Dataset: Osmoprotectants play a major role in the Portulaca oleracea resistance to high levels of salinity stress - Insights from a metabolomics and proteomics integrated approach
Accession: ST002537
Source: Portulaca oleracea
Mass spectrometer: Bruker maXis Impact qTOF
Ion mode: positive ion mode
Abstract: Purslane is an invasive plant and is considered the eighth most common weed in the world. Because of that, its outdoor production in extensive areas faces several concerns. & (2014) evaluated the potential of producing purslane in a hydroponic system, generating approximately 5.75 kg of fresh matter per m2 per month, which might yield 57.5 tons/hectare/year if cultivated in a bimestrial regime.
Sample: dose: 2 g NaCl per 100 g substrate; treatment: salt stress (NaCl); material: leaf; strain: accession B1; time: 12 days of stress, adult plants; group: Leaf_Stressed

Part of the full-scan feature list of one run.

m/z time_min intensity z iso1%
247.0 1.17 4.7e3 - -
405.0 1.17 3.3e3 - -
123.1 1.19 4.1e3 - -
163.1 1.20 1.5e4 1 11
325.1 1.20 1.0e4 1 15
224.1 1.20 7.6e3 - -
702.3 1.20 5.3e3 1 32
289.1 1.20 3.5e3 - -
145.0 1.20 9.3e3 - -
153.1 1.20 6.7e3 - -
127.0 1.20 6.3e3 - -
175.0 1.20 3.7e3 - -
360.1 1.21 1.8e4 1 18
193.0 1.21 5.2e3 - -
113.1 1.21 4.5e3 - -
224.1 1.22 1.4e4 1 15
365.1 1.24 4.0e3 - -
278.0 1.43 6.6e3 - -
322.0 1.43 3.5e3 - -
323.0 1.43 3.4e3 - -
117.0 1.44 3.9e3 - -
135.0 1.45 4.0e3 - -
157.0 1.45 3.8e3 - -
278.0 1.46 5.9e3 - -
89.0 1.46 6.7e3 - -
340.1 1.47 1.1e4 - -
189.1 1.48 3.9e3 - -
175.1 1.49 3.8e3 - -
118.1 1.54 7.5e3 - -
343.1 1.68 3.7e3 - -
662.2 1.74 1.0e4 1 31
150.1 1.76 5.3e3 - -
407.0 2.48 3.8e3 - -
439.0 2.49 5.8e3 - -
210.1 2.54 2.8e4 - -
129.0 2.55 4.7e4 1 6
139.0 2.55 3.2e4 1 7
438.0 2.55 9.2e3 - -
175.0 2.56 7.3e4 1 10
193.0 2.56 4.5e4 - -
157.0 2.56 2.2e4 - -
409.0 2.56 3.5e3 - -
147.0 2.57 3.1e4 1 8
402.1 2.57 8.0e3 - -
215.0 2.57 1.8e4 - -
111.0 2.57 1.0e4 - -
308.0 2.57 3.5e3 - -
394.0 2.58 1.0e4 - -
194.0 2.58 3.5e3 - -
154.1 2.62 2.5e4 - -
137.1 2.64 3.2e4 1 10
346.1 2.64 4.2e3 - -
227.0 2.74 5.3e3 - -
187.0 2.75 5.8e3 - -
222.1 2.76 8.4e3 - -
180.1 3.16 4.5e3 - -
86.1 3.33 3.9e3 - -
121.1 3.51 6.2e3 - -
137.1 3.61 1.3e5 1 9
168.1 3.62 7.9e4 1 11
86.1 3.64 3.3e3 - -
121.1 4.35 4.4e3 - -
121.1 4.42 5.4e3 - -
224.1 4.76 3.4e4 1 15
664.1 4.85 7.3e3 1 30
532.2 5.08 4.3e3 - -
121.1 5.21 4.6e3 - -
268.1 5.30 6.2e3 - -
664.2 5.34 5.1e3 1 38
180.1 5.35 9.1e3 1 13
194.1 5.35 8.8e3 - -
704.2 5.38 3.5e3 - -
344.1 5.63 3.6e3 - -
237.1 5.63 3.3e3 - -
473.2 5.63 4.5e3 - -
664.2 5.68 4.5e3 1 35
194.1 5.73 1.7e4 1 17
796.3 5.76 6.1e3 1 37
287.1 5.77 4.8e3 - -
121.1 5.79 5.5e3 - -
120.1 5.93 1.6e4 - -
166.1 5.94 7.9e3 - -
796.3 5.97 4.8e3 1 35
325.1 5.98 4.1e3 - -
141.1 5.98 3.9e3 - -
163.0 5.98 3.8e3 - -
164.1 6.08 4.9e3 - -
458.2 6.09 4.5e3 - -
436.1 6.15 8.8e3 - -
274.1 6.15 3.4e3 - -
622.2 6.25 5.7e3 1 29
355.1 6.36 7.4e3 1 26
182.1 6.36 7.2e3 - -
220.1 6.38 3.5e3 - -
496.2 6.39 6.4e3 1 26
622.2 6.43 4.6e4 1 33
171.1 6.44 4.9e3 - -
182.1 6.48 8.1e3 - -
377.1 6.48 3.9e3 - -
355.1 6.49 1.1e4 1 28
337.1 6.49 3.8e3 - -
330.2 6.49 3.4e3 - -
655.2 6.52 3.3e3 - -
1002.3 6.53 3.5e3 - -
339.1 6.54 1.0e4 1 19
245.1 6.54 3.8e3 - -
651.3 6.54 3.7e3 1 60
299.1 6.54 3.7e3 - -
263.1 6.54 1.3e4 1 20
221.1 6.54 5.5e3 - -
334.1 6.55 1.5e5 1 16
137.1 6.55 3.6e4 1 12
155.1 6.55 2.7e4 1 12
281.1 6.55 1.2e4 1 17
145.0 6.55 4.6e3 - -
251.1 6.55 3.9e3 - -
317.1 6.55 1.5e4 1 18
650.3 6.55 1.1e4 - -
179.1 6.55 5.8e3 - -
180.1 6.55 5.2e3 - -
332.1 6.55 4.3e3 - -
686.2 6.58 3.3e3 1 54
194.1 6.59 5.8e3 1 23
206.0 6.63 3.5e3 - -
163.0 6.65 9.9e3 - -
121.1 6.65 5.6e3 - -
208.1 6.71 7.6e3 - -
345.1 6.82 3.8e3 - -
239.1 6.82 4.2e3 - -
375.1 6.83 3.9e3 - -
433.1 6.84 3.4e3 - -
339.2 6.92 3.8e3 - -
188.1 6.94 1.6e5 1 12
205.1 6.95 4.9e4 1 14
409.2 6.95 1.1e4 1 34
146.1 6.95 1.0e4 - -
159.1 6.95 5.2e3 - -
318.2 7.01 8.7e3 1 22
323.1 7.01 5.7e3 1 25
428.2 7.02 3.4e3 - -
241.1 7.09 5.8e3 - -
223.1 7.10 4.2e3 - -
283.2 7.17 6.0e3 - -
147.0 7.25 1.1e4 - -
374.1 7.26 3.3e3 - -
194.1 7.29 5.6e3 - -
420.1 7.37 4.1e3 - -
208.1 7.40 1.5e4 1 16
255.1 7.43 8.4e3 1 22
434.2 7.43 5.5e3 1 37
163.0 7.45 4.0e3 - -
327.2 7.46 3.7e3 - -
177.1 7.48 6.1e3 - -
147.0 7.52 5.8e3 - -
333.1 7.55 8.2e3 1 20
372.1 7.55 4.4e3 - -
350.1 7.56 2.1e5 1 20
699.2 7.56 2.0e4 1 46
106.1 7.56 1.8e4 1 11
160.0 7.56 1.6e4 - -
174.1 7.56 1.4e4 1 14
192.0 7.56 1.3e4 1 16
191.1 7.56 6.6e3 - -
738.3 7.57 6.4e3 1 51
411.2 7.58 4.2e3 - -
147.0 7.66 6.0e3 - -
209.1 7.67 8.7e3 - -
379.1 7.70 8.5e3 - -
175.1 7.70 4.5e3 - -
395.1 7.70 3.9e3 - -
374.1 7.71 2.4e4 1 21
195.1 7.71 1.5e4 1 15
177.1 7.71 9.0e3 - -
406.2 7.75 1.4e4 1 24
411.2 7.75 8.3e3 1 24
427.1 7.75 3.5e3 - -
227.1 7.76 1.8e4 1 16
225.1 7.76 6.3e3 - -
409.2 7.76 4.3e3 - -
409.2 7.77 4.3e3 - -
149.0 7.86 5.1e3 - -
225.1 7.90 4.5e3 - -
121.1 7.95 5.7e3 - -
177.1 7.97 3.6e3 - -
666.2 7.98 4.7e3 - -
177.1 7.99 6.6e3 - -
844.2 8.02 3.5e3 1 46
209.1 8.06 1.1e4 1 15
406.2 8.06 3.5e3 - -
375.1 8.09 4.5e3 - -
345.1 8.11 7.9e3 1 26
990.3 8.11 1.2e4 1 54
610.3 8.28 3.5e3 - -
382.1 8.30 7.0e3 1 27
828.2 8.36 7.4e3 1 42
858.2 8.36 1.1e4 1 45
339.1 8.36 4.8e3 - -
223.1 8.36 3.8e3 - -
268.1 8.37 3.4e3 - -
177.1 8.38 6.1e3 - -
349.1 8.38 3.8e3 - -
389.1 8.38 3.5e3 - -
225.1 8.39 9.1e3 - -
1004.3 8.42 3.8e4 - -
1004.3 8.59 8.0e3 - -
289.2 8.60 4.5e3 - -
872.3 8.63 3.3e3 1 54
241.1 8.66 3.6e3 - -
374.1 8.68 4.1e3 - -
339.1 8.70 1.0e4 1 18
842.3 8.70 2.4e4 1 48
872.3 8.78 1.2e4 1 54
383.2 8.83 1.3e4 1 26
418.2 8.84 2.4e4 1 25
423.2 8.84 5.2e3 1 28
221.1 8.84 3.9e4 1 16
818.4 8.85 5.2e3 1 48
167.1 8.85 3.4e3 - -
237.1 8.92 4.5e3 - -
219.1 8.93 5.5e3 - -
342.2 9.00 3.8e3 - -
448.2 9.08 3.9e3 - -
269.1 9.11 3.7e3 - -
453.2 9.12 3.9e3 - -
338.2 9.15 7.6e3 1 27
320.2 9.17 1.5e4 1 18
375.2 9.17 3.3e3 - -
693.3 9.20 4.2e3 1 46
711.3 9.25 3.6e3 1 44
393.1 9.29 3.4e3 - -
388.2 9.30 1.0e4 1 21
746.3 9.31 3.3e3 1 53
325.1 9.45 3.4e3 - -
271.2 9.55 7.8e3 - -
253.1 9.55 3.6e3 - -
455.2 9.56 3.8e3 - -
748.3 9.62 4.7e3 1 44
695.3 9.76 6.0e3 1 47
441.2 9.83 5.8e3 - -
383.2 9.84 3.7e3 - -
419.2 9.84 3.3e3 - -
401.2 9.84 5.9e3 1 34
324.2 9.90 3.6e3 - -
694.3 9.95 3.8e3 - -
337.1 9.96 4.7e3 - -
693.3 9.97 8.6e3 - -
340.2 9.98 5.3e3 - -
322.2 10.02 7.3e3 1 27
304.2 10.03 5.5e3 1 28
304.2 10.14 4.1e3 - -
430.2 10.24 4.5e3 1 31
325.1 10.28 3.3e3 - -
343.1 10.29 4.6e3 - -
488.3 10.57 8.2e3 1 26
308.2 10.57 5.1e3 - -
326.2 10.58 3.1e4 1 20
577.2 10.98 4.3e3 - -
177.1 10.99 4.3e3 - -
357.1 11.00 9.1e3 1 22
339.1 11.00 6.1e3 - -
137.1 11.26 5.7e3 - -
420.2 11.27 6.7e3 1 31
425.2 11.27 5.2e3 - -
594.3 11.28 3.7e3 - -
173.2 11.39 3.5e3 - -
226.2 11.59 1.6e4 1 24
102.1 12.20 3.8e3 - -
84.1 12.52 9.9e3 - -
250.2 12.60 3.7e3 - -
193.2 12.61 3.8e3 - -
228.2 12.61 7.3e3 - -
158.2 12.77 4.2e3 - -
96.0 12.93 5.9e3 - -
256.3 12.98 3.7e3 - -
118.1 13.08 1.1e4 - -
318.3 13.11 3.4e3 - -
211.0 13.24 9.1e3 - -
193.0 13.25 1.6e4 - -
87.0 13.33 9.6e3 - -
98.5 13.40 4.2e3 - -
118.1 13.47 1.1e4 - -
323.1 13.61 3.7e3 - -
193.0 13.62 1.2e4 - -
211.0 13.62 7.3e3 - -
288.3 13.79 3.5e3 - -
118.1 13.90 1.2e4 - -
118.1 13.92 9.9e3 - -
118.1 13.99 9.6e3 - -
451.2 14.01 3.7e3 - -
118.1 14.02 9.9e3 - -
167.1 14.02 3.5e3 - -
118.1 14.08 1.1e4 - -
118.1 14.13 1.1e4 - -
345.1 14.20 5.0e3 - -
284.3 14.21 1.1e4 - -
396.1 14.21 4.7e3 1 34
305.1 14.22 1.6e5 1 15
323.1 14.22 3.4e4 1 22
394.1 14.22 1.0e4 - -
479.1 14.22 5.2e3 1 41
461.1 14.22 4.0e3 - -
719.2 14.22 3.8e3 1 43
193.0 14.22 3.3e3 - -
538.0 14.23 4.6e3 - -
359.2 14.25 3.4e3 - -
354.3 14.26 6.3e3 - -
175.1 14.26 4.1e3 - -
118.1 14.26 1.0e4 - -
89.0 14.37 5.1e3 - -
100.5 14.40 6.0e3 - -
111.0 14.45 3.9e3 - -
98.0 14.46 1.0e4 - -
97.0 14.47 2.3e4 - -
88.0 14.48 1.2e4 - -
243.9 14.51 5.9e3 - -
162.0 14.53 3.3e3 - -
106.0 14.54 9.0e3 - -
108.5 14.55 1.6e4 - -
109.5 14.59 6.8e3 - -
116.0 14.67 3.3e3 - -
149.0 14.68 3.6e3 - -
118.1 14.71 9.2e3 - -
99.5 14.74 1.4e4 - -
261.9 14.76 5.9e3 - -
107.0 14.78 4.2e3 - -
339.3 14.82 3.8e3 - -
118.1 14.84 8.7e3 - -
118.1 14.88 8.7e3 - -
339.3 14.88 5.3e3 - -
335.3 14.89 3.8e3 - -
338.3 14.93 2.0e4 1 27
118.1 14.95 8.4e3 - -
167.0 14.98 4.0e3 - -
329.2 15.00 4.6e3 - -
307.2 15.01 3.9e3 - -
579.3 15.08 5.1e3 1 41
301.1 15.09 7.3e4 1 17
279.2 15.09 9.1e3 1 21
149.0 15.10 9.6e4 1 9
205.1 15.10 3.0e4 1 16
317.1 15.10 6.9e3 1 28
124.1 15.15 4.2e3 - -
124.1 15.20 5.6e3 - -
228.2 15.28 7.0e3 - -
722.5 15.28 4.1e3 1 46
383.3 15.30 5.6e3 1 29
339.3 15.30 1.0e4 1 23
327.2 15.32 4.5e3 - -
282.3 15.32 3.5e3 - -
683.4 15.32 3.5e3 - -
678.5 15.33 6.6e3 - -
634.5 15.34 9.2e3 1 52
295.2 15.34 6.7e3 1 18
327.2 15.34 4.6e3 - -
639.4 15.35 4.2e3 - -
262.2 15.35 3.8e3 - -
315.2 15.36 1.7e4 1 21
590.4 15.36 1.2e4 1 37
595.4 15.36 6.1e3 - -
349.3 15.37 3.5e3 - -
611.4 15.37 3.4e3 - -
547.4 15.37 6.1e3 1 39
371.3 15.37 4.1e3 - -
305.3 15.38 3.4e3 - -
551.4 15.38 6.4e3 1 42
522.6 15.38 4.1e3 - -
546.4 15.39 1.2e4 - -
507.3 15.40 1.1e4 1 38
502.4 15.40 9.0e3 1 38
419.3 15.41 1.4e4 1 29
463.3 15.41 1.1e4 1 39
227.1 15.41 5.0e3 - -
397.3 15.41 4.3e3 1 30
375.3 15.42 1.5e4 1 31
458.3 15.42 6.1e3 1 32
331.2 15.42 3.3e3 - -
425.2 15.45 1.2e4 1 29
158.2 15.46 3.4e3 - -
254.2 15.48 9.2e3 1 20
270.3 15.49 5.0e3 - -
102.1 15.50 8.1e3 - -
550.6 15.58 4.2e3 - -
87.0 15.61 3.5e3 - -
329.2 15.62 1.8e4 1 24
345.1 15.62 3.4e3 - -
219.1 15.63 4.7e3 - -
547.4 15.64 4.5e3 - -
570.4 15.64 3.4e3 1 43
102.1 15.68 9.9e3 - -
280.3 15.68 4.0e3 - -
124.1 15.69 1.0e4 - -
570.5 15.69 5.2e3 - -
251.0 15.71 4.7e3 - -
650.4 15.72 4.0e3 1 44
606.4 15.74 4.4e3 1 44
600.5 15.74 3.4e3 1 37
102.1 15.75 9.7e3 - -
562.3 15.75 3.8e3 1 42
567.3 15.76 3.5e3 1 45
556.4 15.76 5.2e3 1 35
